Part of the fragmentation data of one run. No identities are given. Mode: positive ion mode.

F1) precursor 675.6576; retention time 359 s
Main peaks (>10%): 175.203; 244.091; 259.320; 319.250; 343.173; 359.325; 365.335; 400.278; 409.373; 413.455; 421.254; 423.455; 437.389; 438.392; 439.388; 442.951; 444.985; 489.420; 492.000; 499.374; 504.203; 516.071; 518.997; 541.023; 552.052; 558.050; 561.351; 562.988; 566.399; 583.096; 584.091; 616.475; 639.102; 673.645; 673.707; 675.660

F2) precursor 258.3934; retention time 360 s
Main peaks (>10%): 91.093; 101.033; 104.069; 107.131; 112.029; 122.018; 136.982; 141.023; 141.127; 143.063; 147.062; 149.082; 158.967; 161.206; 167.141; 173.017; 182.988; 183.013; 183.104; 183.174; 185.146; 192.968; 193.087; 195.150; 199.010; 200.007; 200.083; 212.237; 216.228; 217.031; 219.029; 225.182; 231.032; 235.064; 237.049; 241.031

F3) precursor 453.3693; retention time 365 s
Main peaks (>10%): 107.127; 127.083; 135.139; 145.164; 146.105; 173.059; 187.008; 197.216; 206.085; 215.114; 229.211; 230.134; 230.219; 236.253; 238.055; 246.251; 257.186; 264.205; 273.309; 287.096; 292.245; 301.000; 303.218; 313.318; 314.354; 323.361; 331.370; 335.131; 340.094; 356.035; 356.979; 358.134; 368.109; 373.056; 451.339; 453.372

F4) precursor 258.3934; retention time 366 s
Main peaks (>10%): 95.020; 95.126; 100.997; 103.036; 107.131; 108.132; 115.056; 119.136; 124.074; 133.108; 133.165; 134.109; 135.143; 143.061; 144.991; 145.164; 154.962; 154.980; 157.113; 168.159; 173.015; 173.088; 175.137; 176.063; 180.137; 199.023; 200.015; 200.999; 201.171; 217.177; 219.027; 231.032; 235.049; 237.052; 253.050

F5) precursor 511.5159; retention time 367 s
Main peaks (>10%): 99.025; 132.153; 146.156; 151.143; 159.163; 183.153; 233.188; 242.098; 250.905; 254.201; 259.320; 267.311; 303.325; 305.277; 309.352; 329.106; 345.145; 345.312; 351.337; 354.430; 370.021; 377.127; 389.037; 395.961; 413.204; 423.771; 428.306; 433.044; 439.038; 476.790; 491.099; 496.487; 508.769; 509.814; 511.514
Other peaks (<10%): 273.230

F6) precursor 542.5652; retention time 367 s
Main peaks (>10%): 166.139; 169.094; 171.184; 184.153; 204.041; 213.209; 219.230; 275.013; 278.322; 285.348; 289.309; 303.367; 304.213; 325.282; 327.364; 361.430; 376.084; 384.285; 387.056; 397.004; 397.035; 404.939; 407.487; 414.058; 437.384; 440.169; 442.678; 449.674; 461.528; 464.020; 466.704; 481.408; 482.464; 524.553; 540.556; 542.562

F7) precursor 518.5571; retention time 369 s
Main peaks (>10%): 135.113; 158.095; 159.183; 167.169; 172.128; 173.209; 184.155; 185.157; 223.108; 226.268; 236.257; 261.124; 264.144; 287.291; 289.275; 291.076; 291.361; 303.218; 305.315; 307.758; 317.131; 321.185; 321.302; 337.383; 339.012; 348.986; 352.207; 371.409; 412.440; 424.763; 439.034; 447.503; 457.444; 472.332; 479.427; 515.082

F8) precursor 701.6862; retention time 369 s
Main peaks (>10%): 133.156; 141.156; 162.967; 179.185; 261.224; 285.334; 290.342; 301.024; 308.684; 361.336; 395.443; 429.040; 435.368; 437.388; 438.342; 438.389; 445.165; 453.244; 465.544; 471.234; 473.197; 508.032; 512.176; 519.518; 523.159; 525.009; 536.814; 571.355; 594.426; 628.054; 645.326; 655.545; 690.449; 699.679; 701.684
Other peaks (<10%): 435.426

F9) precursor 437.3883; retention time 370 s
Main peaks (>10%): 151.142; 151.175; 163.183; 171.106; 178.169; 180.191; 196.197; 220.071; 223.078; 223.230; 227.235; 231.083; 272.743; 285.153; 285.301; 289.052; 289.350; 293.277; 294.031; 307.255; 323.765; 332.026; 334.013; 343.004; 346.311; 347.334; 349.046; 355.397; 383.018; 394.398; 395.427; 403.387; 407.009; 414.281; 434.475; 437.383

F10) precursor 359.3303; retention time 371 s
Main peaks (>10%): 93.108; 95.126; 133.126; 153.023; 159.015; 163.145; 167.849; 183.077; 201.089; 208.185; 211.151; 216.111; 219.044; 221.028; 233.191; 238.996; 247.248; 249.299; 255.106; 278.279; 278.772; 285.207; 285.254; 285.297; 289.339; 290.014; 293.202; 309.310; 318.721; 326.684; 331.251; 345.204; 355.303; 357.374; 357.411; 359.329

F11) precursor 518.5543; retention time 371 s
Main peaks (>10%): 109.147; 180.089; 184.154; 184.978; 185.162; 210.940; 233.193; 236.253; 244.950; 251.236; 253.259; 258.218; 285.119; 290.132; 295.250; 303.350; 336.411; 351.054; 357.043; 359.303; 378.969; 384.867; 385.242; 390.125; 396.025; 401.386; 404.467; 404.683; 405.472; 429.439; 429.462; 450.021; 451.479; 489.174; 500.560; 502.568

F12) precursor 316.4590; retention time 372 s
Main peaks (>10%): 104.114; 106.132; 107.121; 135.000; 147.036; 149.092; 150.178; 153.139; 166.128; 166.210; 174.166; 178.020; 178.161; 181.031; 181.141; 185.176; 186.063; 187.115; 190.974; 202.002; 205.149; 205.985; 208.996; 211.990; 215.149; 216.199; 248.260; 253.281; 256.242; 267.041; 289.058; 291.198

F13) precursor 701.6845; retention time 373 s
Main peaks (>10%): 134.127; 205.226; 234.966; 257.205; 271.230; 288.213; 333.366; 347.319; 358.368; 365.350; 390.778; 406.370; 437.255; 437.385; 438.388; 442.440; 446.973; 504.395; 505.008; 508.444; 511.519; 518.575; 532.005; 557.669; 560.361; 571.641; 573.498; 585.342; 611.449; 654.063; 668.543; 670.490; 698.653; 699.617; 699.680; 701.687

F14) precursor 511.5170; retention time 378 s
Main peaks (>10%): 511.516
Other peaks (<10%): 121.152; 132.160; 142.162; 183.177; 184.959; 185.116; 199.239; 222.163; 222.243; 236.247; 241.025; 245.205; 252.265; 256.255; 257.154; 259.189; 269.283; 276.282; 281.174; 285.234; 291.317; 294.195; 329.666; 333.130; 361.975; 378.373; 409.353; 414.759; 416.009; 429.061; 436.460; 444.342; 487.059; 509.473; 509.780

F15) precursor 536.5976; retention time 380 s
Main peaks (>10%): 71.915; 132.157; 183.201; 291.184; 412.012; 536.597
Other peaks (<10%): 103.105; 105.113; 121.112; 131.140; 137.152; 159.155; 159.188; 173.214; 175.226; 184.156; 221.233; 231.129; 232.159; 289.289; 303.318; 325.149; 327.324; 333.017; 343.332; 360.787; 371.263; 396.801; 406.399; 420.152; 433.036; 477.442; 479.488; 490.059; 497.326; 534.989

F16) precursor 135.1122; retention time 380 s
Main peaks (>10%): 93.056; 117.024; 120.133; 121.142

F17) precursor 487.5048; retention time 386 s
Main peaks (>10%): 185.125; 201.163; 219.159; 252.228; 261.231; 262.761; 277.302; 308.191; 347.325; 351.028; 360.201; 369.055; 371.275; 379.303; 393.190; 419.361; 426.253; 441.394; 449.430; 450.054; 470.509; 487.507
Other peaks (<10%): 109.147; 185.209; 236.069; 275.284; 331.754; 365.312; 380.218; 396.211; 401.031; 422.993; 451.369; 466.283; 469.188; 474.411

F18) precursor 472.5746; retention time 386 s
Main peaks (>10%): 93.110; 107.131; 113.051; 121.153; 131.063; 131.147; 135.065; 149.094; 151.187; 155.079; 175.221; 183.077; 187.120; 197.202; 204.858; 207.224; 212.257; 220.248; 229.841; 236.252; 237.263; 237.272; 243.019; 267.223; 268.151; 269.747; 277.203; 288.933; 322.270; 331.309; 348.203; 356.396; 367.072; 454.554; 455.552; 472.573

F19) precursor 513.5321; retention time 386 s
Main peaks (>10%): 74.004; 107.135; 123.003; 144.139; 151.182; 159.186; 163.188; 177.113; 178.187; 181.143; 184.156; 201.188; 232.216; 245.252; 250.243; 322.045; 329.344; 330.349; 342.263; 342.326; 351.401; 352.379; 371.965; 376.416; 389.300; 391.061; 402.296; 404.351; 422.727; 432.407; 434.101; 439.401; 471.679; 489.108; 511.518; 513.531

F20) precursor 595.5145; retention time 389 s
Main peaks (>10%): 98.102; 110.039; 115.109; 117.106; 134.134; 157.195; 190.159; 237.214; 247.077; 247.267; 278.201; 280.343; 287.261; 294.266; 295.328; 301.132; 305.099; 313.356; 317.315; 319.332; 323.253; 333.268; 334.333; 357.306; 368.400; 375.198; 389.410; 391.813; 447.082; 467.401; 511.339; 535.483; 542.951; 560.488; 562.526; 595.514

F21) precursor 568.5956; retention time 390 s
Main peaks (>10%): 125.053; 139.139; 150.171; 184.155; 185.158; 186.166; 197.224; 267.239; 282.795; 289.285; 293.260; 302.275; 347.275; 477.490; 507.477; 568.595
Other peaks (<10%): 135.039; 165.006; 186.076; 233.194; 251.145; 290.923; 293.302; 303.280; 305.315; 319.012; 331.334; 368.354; 379.043; 383.423; 411.034; 430.245; 468.283; 507.570; 550.580; 560.512

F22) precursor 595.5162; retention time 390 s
Main peaks (>10%): 130.110; 190.160; 207.124; 211.174; 265.086; 267.213; 269.077; 277.193; 283.112; 290.034; 291.765; 291.850; 295.325; 296.336; 301.120; 302.286; 307.137; 313.339; 325.347; 331.335; 331.367; 333.319; 334.355; 339.335; 359.325; 388.424; 416.200; 444.376; 460.417; 467.392; 507.468; 513.529; 550.052; 592.627; 593.757; 595.516

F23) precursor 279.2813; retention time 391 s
Main peaks (>10%): 95.126; 97.073; 100.101; 109.147; 115.073; 117.119; 121.153; 125.047; 133.122; 145.085; 147.096; 149.090; 158.970; 163.013; 163.145; 164.971; 164.991; 173.091; 175.118; 185.049; 191.109; 194.167; 195.150; 198.975; 206.122; 207.230; 213.151; 222.172; 224.224; 225.140; 231.038; 231.147; 250.186; 263.155; 269.179; 277.309

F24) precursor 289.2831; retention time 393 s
Main peaks (>10%): 67.978; 99.019; 103.004; 111.048; 121.021; 122.051; 133.126; 133.156; 135.083; 136.992; 139.063; 146.146; 149.121; 151.145; 158.977; 159.027; 160.182; 165.099; 166.943; 169.172; 177.102; 184.145; 193.156; 196.203; 198.139; 202.178; 213.026; 214.213; 218.132; 223.081; 230.219; 231.280; 249.298; 255.020; 256.128; 281.184

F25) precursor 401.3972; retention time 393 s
Main peaks (>10%): 120.139; 144.984; 149.099; 175.187; 219.162; 228.079; 233.039; 233.194; 233.261; 241.173; 265.092; 265.238; 267.304; 278.271; 282.999; 283.240; 289.283; 291.290; 293.301; 297.028; 307.112; 307.308; 311.316; 312.300; 319.286; 323.257; 331.396; 339.378; 345.319; 350.323; 355.003; 358.304; 361.366; 377.019; 399.431

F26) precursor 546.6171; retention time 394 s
Main peaks (>10%): 184.154; 184.191; 199.068; 205.240; 239.137; 258.219; 280.287; 288.223; 289.282; 301.266; 305.312; 307.775; 308.279; 317.365; 322.381; 345.045; 345.230; 359.329; 360.352; 443.504; 457.496; 481.487; 525.584; 544.594; 546.624
Other peaks (<10%): 147.048; 185.149; 189.207; 199.135; 217.157; 241.207; 279.315; 288.267; 355.416; 457.543; 512.228

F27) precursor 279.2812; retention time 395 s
Main peaks (>10%): 82.049; 108.010; 113.912; 116.994; 127.027; 130.046; 134.996; 135.153; 139.054; 149.089; 150.092; 155.108; 163.089; 169.164; 176.964; 179.086; 181.135; 187.933; 193.965; 195.187; 197.247; 201.016; 207.181; 210.223; 224.226; 227.118; 237.981; 254.179; 255.030
Other peaks (<10%): 115.856; 121.079; 177.964; 207.055; 233.109; 250.256; 261.298

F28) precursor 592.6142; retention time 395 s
Main peaks (>10%): 130.103; 134.136; 137.118; 144.125; 177.089; 183.077; 188.963; 190.157; 216.105; 235.269; 263.071; 264.215; 289.293; 295.322; 301.280; 307.252; 335.342; 337.310; 362.422; 369.398; 372.376; 378.993; 387.237; 387.401; 409.301; 419.080; 433.467; 440.211; 447.920; 467.408; 481.959; 500.015; 535.454; 577.486; 578.385; 590.623

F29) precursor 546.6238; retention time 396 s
Main peaks (>10%): 184.155; 236.255; 457.497; 546.623
Other peaks (<10%): 125.053; 129.126; 135.171; 144.161; 209.900; 213.259; 242.201; 256.988; 258.220; 277.249; 290.787; 301.278; 304.338; 305.345; 317.287; 336.378; 352.073; 358.017; 363.359; 398.679; 399.009; 405.348; 436.464; 441.507; 449.265; 450.426; 458.502; 459.497; 480.086; 486.496; 508.359; 536.376

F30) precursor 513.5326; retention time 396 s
Main peaks (>10%): 513.535
Other peaks (<10%): 109.145; 115.090; 123.096; 133.156; 149.197; 161.166; 163.145; 179.113; 184.148; 185.125; 220.972; 224.194; 237.282; 239.193; 251.204; 260.115; 265.268; 283.103; 285.032; 287.210; 301.273; 357.276; 366.031; 368.920; 375.448; 378.423; 391.455; 396.052; 399.395; 401.004; 407.374; 421.500; 430.232; 432.428; 450.414

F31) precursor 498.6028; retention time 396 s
Main peaks (>10%): 184.157; 236.253; 238.263; 480.584; 498.602
Other peaks (<10%): 103.086; 121.155; 130.144; 144.173; 145.171; 159.063; 185.162; 200.218; 235.235; 237.254; 240.207; 241.217; 257.084; 268.744; 330.324; 337.339; 340.696; 349.329; 352.327; 363.108; 379.349; 389.366; 403.439; 418.974; 436.074; 455.297; 467.857; 496.203; 496.429; 496.580; 496.758

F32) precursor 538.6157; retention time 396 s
Main peaks (>10%): 103.862; 105.123; 123.089; 145.169; 158.100; 159.150; 165.122; 201.089; 211.180; 215.222; 217.257; 219.271; 237.224; 238.258; 270.336; 274.310; 277.223; 292.793; 317.276; 333.315; 339.254; 359.420; 363.143; 375.066; 376.285; 386.739; 394.070; 413.403; 419.410; 421.067; 425.108; 444.733; 480.020; 498.716; 536.491; 538.619

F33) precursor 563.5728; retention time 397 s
Main peaks (>10%): 121.152; 187.963; 190.158; 213.198; 217.019; 217.216; 235.131; 252.250; 260.022; 271.083; 273.309; 289.262; 289.289; 297.368; 302.740; 315.357; 335.335; 345.168; 350.364; 351.371; 375.413; 394.315; 395.324; 399.904; 413.006; 419.312; 462.769; 505.992; 509.501; 516.375; 516.542; 522.535; 526.414; 561.469; 561.576; 563.570

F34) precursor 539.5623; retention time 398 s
Main peaks (>10%): 123.098; 123.129; 161.181; 168.184; 171.190; 188.230; 213.204; 217.257; 237.181; 267.102; 269.133; 271.312; 275.281; 278.279; 289.279; 305.312; 315.022; 347.368; 356.080; 374.226; 375.066; 381.255; 392.385; 398.222; 409.688; 414.415; 419.451; 423.418; 430.447; 446.178; 449.075; 457.479; 495.463; 537.537; 537.574; 539.559

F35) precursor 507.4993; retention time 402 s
Main peaks (>10%): 99.029; 121.020; 145.911; 155.075; 177.074; 184.172; 195.089; 196.169; 199.127; 209.174; 233.224; 239.239; 289.052; 305.030; 313.170; 323.293; 341.318; 363.382; 367.194; 367.335; 376.335; 377.955; 385.691; 392.424; 397.463; 401.223; 414.995; 415.399; 428.253; 445.476; 446.482; 451.255; 462.354; 489.482; 505.486; 505.552

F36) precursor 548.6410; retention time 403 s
Main peaks (>10%): 135.109; 144.175; 184.153; 257.107; 289.756; 311.137; 343.336; 383.326; 442.494; 459.506; 545.612; 546.612; 548.640
Other peaks (<10%): 279.248; 289.279; 289.319; 295.216; 295.315; 335.208; 347.379; 354.115; 361.846; 398.663; 399.355; 420.348; 438.388; 443.512; 458.493; 459.563; 460.519; 469.495; 487.559; 501.574; 515.046; 528.586; 546.673

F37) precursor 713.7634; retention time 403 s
Main peaks (>10%): 115.126; 133.122; 152.177; 154.195; 172.884; 175.176; 208.208; 210.242; 223.099; 228.266; 270.077; 339.309; 340.300; 345.375; 354.388; 359.190; 367.335; 374.407; 397.400; 407.443; 409.172; 418.339; 419.361; 457.398; 459.486; 493.051; 533.301; 582.255; 592.147; 603.541; 621.507; 651.383; 683.568; 711.667; 711.762; 713.761

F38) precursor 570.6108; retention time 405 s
Main peaks (>10%): 88.021; 113.109; 159.063; 178.171; 184.155; 185.157; 191.186; 217.183; 232.180; 258.222; 259.237; 267.812; 269.221; 290.271; 297.299; 302.269; 303.325; 307.297; 318.334; 325.304; 341.365; 345.367; 359.001; 373.287; 420.985; 427.014; 436.103; 454.482; 481.391; 483.257; 483.463; 483.516; 528.398; 532.194; 549.553; 570.615

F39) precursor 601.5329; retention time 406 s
Main peaks (>10%): 601.533
Other peaks (<10%): 159.191; 199.057; 221.209; 221.247; 237.132; 240.250; 251.097; 265.102; 268.079; 271.115; 277.345; 279.274; 288.274; 289.130; 292.749; 299.331; 305.315; 305.348; 318.096; 323.278; 325.165; 337.266; 373.126; 379.450; 393.438; 406.395; 421.393; 431.414; 459.917; 468.202; 478.717; 506.839; 552.482; 598.894; 599.513

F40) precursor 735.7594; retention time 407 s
Main peaks (>10%): 195.170; 263.203; 353.276; 363.272; 420.381; 529.557; 581.707; 601.533; 617.496; 645.003; 733.747; 735.762
Other peaks (<10%): 191.051; 253.262; 365.300; 433.484; 456.207; 460.528; 468.538; 489.535; 503.412; 523.500; 524.526; 536.482; 575.731; 584.322; 600.132; 609.634; 610.136; 619.518; 627.491; 637.538; 643.487; 656.667; 690.402; 706.716

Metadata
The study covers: Acropora, Porites
Mass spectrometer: maXis
Transect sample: D
Method: maXis qTOF positive mode
Extract: 70% methanol
Setting: Vostok island
Material: coral or algae tissue disc
Title: Southern Line Islands Coral Interactions metabolome
Repository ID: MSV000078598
